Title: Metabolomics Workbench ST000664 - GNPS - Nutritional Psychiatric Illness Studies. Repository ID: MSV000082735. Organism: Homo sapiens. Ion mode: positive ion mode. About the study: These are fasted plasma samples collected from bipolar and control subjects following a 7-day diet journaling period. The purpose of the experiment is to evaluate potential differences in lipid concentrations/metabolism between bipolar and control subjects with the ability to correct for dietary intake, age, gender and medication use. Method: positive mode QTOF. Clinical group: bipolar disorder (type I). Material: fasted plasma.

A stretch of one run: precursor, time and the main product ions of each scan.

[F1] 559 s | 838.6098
(419.2426 0.14); (541.4218 0.09); (543.4414 0.24);
(547.4688 0.10); (549.4885 0.13); (577.5162 0.21);
(595.4743 0.11); (778.5881 1.00); (821.6656 0.23);
(838.6085 0.44)

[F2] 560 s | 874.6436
(195.0365 0.02); (217.0177 0.32); (555.4338 0.03);
(575.4786 0.03); (577.4938 0.03); (601.5176 0.03);
(615.4961 0.02); (680.6160 0.73); (857.7222 0.06);
(874.6513 1.00)

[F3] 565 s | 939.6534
(195.0361 0.66); (577.5194 0.15); (578.5216 0.25);
(619.4709 0.45); (620.4733 1.00); (622.4893 0.08);
(644.4699 0.11); (904.7438 0.42); (922.7122 0.29);
(939.6469 0.17)

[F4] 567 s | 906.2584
(59.0622 0.04); (221.0818 0.04); (281.0511 0.05);
(341.0151 0.04); (355.0674 0.11); (429.0902 0.18);
(577.1257 0.02); (651.1649 0.02); (870.7595 0.03);
(906.2559 1.00)

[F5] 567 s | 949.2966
(59.0623 0.07); (253.0903 0.09); (755.6042 0.04);
(755.6318 0.02); (949.2847 1.00)

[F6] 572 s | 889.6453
(195.0359 0.93); (544.4423 0.25); (569.4514 0.19);
(570.4551 0.41); (576.5031 0.23); (578.5219 0.19);
(590.4849 0.24); (615.4954 0.18); (616.4976 0.41);
(872.7338 1.00)

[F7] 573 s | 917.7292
(195.0359 1.00); (196.0394 0.25); (601.5131 0.40);
(602.5190 0.85); (617.5085 0.51); (618.5107 0.92);
(619.5288 0.32); (620.5287 0.82); (882.7494 0.32);
(900.7643 0.31)

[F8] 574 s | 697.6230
(59.0642 0.10); (133.0878 0.02); (369.3502 0.03);
(582.5418 0.08); (582.5703 0.02); (680.5594 0.07);
(697.6204 1.00)

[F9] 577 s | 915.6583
(195.0364 1.00); (285.2417 0.18); (569.4535 0.58);
(570.4572 0.90); (595.4673 0.55); (596.4697 0.97);
(616.4956 0.22); (670.4847 0.22); (898.7013 0.59);
(898.7525 0.32)

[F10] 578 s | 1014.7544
(311.2356 0.01); (385.2730 0.02); (667.4733 0.01);
(669.4841 0.18); (695.5012 0.10); (819.6424 0.01);
(820.6463 0.13); (997.7188 0.03); (1011.4842 0.01);
(1014.7485 1.00)

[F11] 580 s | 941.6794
(195.0362 0.48); (337.2741 0.12); (338.2779 0.06);
(595.4707 0.14); (596.4747 0.25); (620.4758 0.06);
(621.4863 0.55); (622.4892 1.00); (644.4733 0.11);
(924.7123 0.32)

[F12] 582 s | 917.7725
(571.4688 0.36); (572.4741 0.57); (597.4857 0.56);
(598.4891 1.00); (602.5201 0.19); (618.5156 0.30);
(620.4747 0.37); (621.4847 0.19); (622.4891 0.39);
(900.7169 0.84)

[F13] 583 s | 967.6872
(195.0360 0.32); (337.2729 0.19); (338.2765 0.08);
(621.4869 0.58); (622.4888 1.00); (647.5004 0.52);
(648.5042 0.98); (669.4839 0.10); (670.4887 0.23);
(950.7266 0.41)

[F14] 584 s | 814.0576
(184.0747 0.39); (313.2784 0.10); (493.4229 0.08);
(495.4397 1.00); (517.4150 0.07); (541.4205 0.19);
(575.5088 0.08); (597.4868 0.21); (797.6579 0.17);
(811.0684 0.07)

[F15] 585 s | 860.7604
(59.0630 0.03); (547.4712 0.03); (549.4858 1.00);
(551.4992 0.07); (573.4865 0.02); (575.5019 0.03);
(577.5159 0.07); (587.4664 0.02); (601.5150 0.03);
(843.7025 0.20)

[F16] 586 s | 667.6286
(59.0628 0.23); (237.0872 0.06); (325.3121 0.04);
(367.3307 0.03); (368.3390 0.02); (369.3538 0.09);
(370.3558 0.10); (473.1411 0.04); (649.6497 0.03);
(667.6299 1.00)

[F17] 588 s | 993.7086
(195.0362 0.32); (311.2384 0.03); (337.2739 0.04);
(647.4997 0.58); (648.5035 1.00); (672.5065 0.02);
(674.5180 0.03); (695.5016 0.04); (696.5023 0.11);
(976.7415 0.18)

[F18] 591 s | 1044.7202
(116.9679 0.06); (195.0361 1.00); (196.0395 0.14);
(279.0944 0.14); (766.6722 0.12); (766.6981 0.06);
(850.6813 0.06); (923.6951 0.09); (923.7257 0.07);
(959.6783 0.05)

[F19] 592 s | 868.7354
(521.4532 0.20); (569.4524 0.23); (571.4673 0.72);
(573.4828 0.85); (575.4993 0.17); (595.4680 0.30);
(597.4827 0.62); (599.4983 0.26); (851.7042 0.70);
(868.7283 1.00)

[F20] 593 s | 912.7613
(575.5005 0.02); (577.5153 0.26); (599.4963 0.04);
(601.5158 1.00); (603.5301 0.33); (613.4799 0.05);
(615.4956 0.03); (877.7233 0.03); (895.7300 0.26);
(912.7574 0.98)

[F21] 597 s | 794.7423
(494.4271 0.19); (495.4368 0.48); (496.4434 0.88);
(497.4462 0.83); (519.4385 0.23); (520.4430 0.74);
(521.4462 0.84); (549.4766 0.26); (576.5049 0.65);
(577.5088 1.00)

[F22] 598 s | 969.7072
(195.0360 0.26); (339.2885 0.11); (623.4991 0.58);
(624.5033 1.00); (648.5007 0.08); (649.5139 0.24);
(650.5179 0.48); (670.4878 0.11); (696.4994 0.10);
(952.7380 0.27)

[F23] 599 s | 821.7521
(520.4401 0.45); (521.4468 0.81); (522.4532 1.00);
(523.4603 0.83); (524.4647 0.68); (576.4961 0.24);
(602.5198 0.33); (603.5231 0.74); (604.5261 0.87);
(804.7043 0.35)

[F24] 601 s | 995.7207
(195.0362 0.46); (311.2369 0.03); (339.2884 0.04);
(647.5000 0.03); (648.5032 0.05); (649.5146 0.56);
(650.5190 1.00); (695.4993 0.05); (696.5023 0.12);
(978.7562 0.16)

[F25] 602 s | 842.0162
(495.4337 0.15); (521.4589 0.18); (523.4672 1.00);
(545.4492 0.14); (569.4553 0.26); (575.5037 0.17);
(577.5157 0.22); (597.4874 0.15); (824.6789 0.12);
(825.6733 0.28)

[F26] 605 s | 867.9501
(522.4620 0.24); (523.4709 1.00); (548.4731 0.22);
(549.4789 0.15); (564.8030 0.14); (579.5231 0.15);
(595.4651 0.19); (602.5168 0.17); (623.4990 0.27);
(850.7430 0.15)

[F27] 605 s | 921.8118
(575.5021 0.72); (576.5050 1.00); (600.5061 0.24);
(601.5174 0.61); (602.5203 0.97); (622.4906 0.43);
(623.5024 0.25); (624.5049 0.53); (648.5051 0.32);
(904.7426 0.77)

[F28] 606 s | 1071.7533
(116.9690 0.06); (195.0365 1.00); (876.6954 0.03);
(877.7074 0.22); (901.7273 0.02); (925.7128 0.02);
(1071.7456 0.97)

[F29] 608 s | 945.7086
(195.0361 0.47); (313.2729 0.22); (599.4999 0.53);
(600.5012 1.00); (623.5009 0.37); (624.5056 0.77);
(625.5144 0.15); (626.5231 0.28); (672.5008 0.27);
(928.7381 0.42)

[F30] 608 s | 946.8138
(293.2271 0.05); (311.2375 0.09); (339.2895 0.06);
(599.5013 0.12); (601.5146 1.00); (625.5153 0.08);
(627.5309 0.05); (647.4999 0.43); (649.5164 0.39);
(929.7536 0.38)
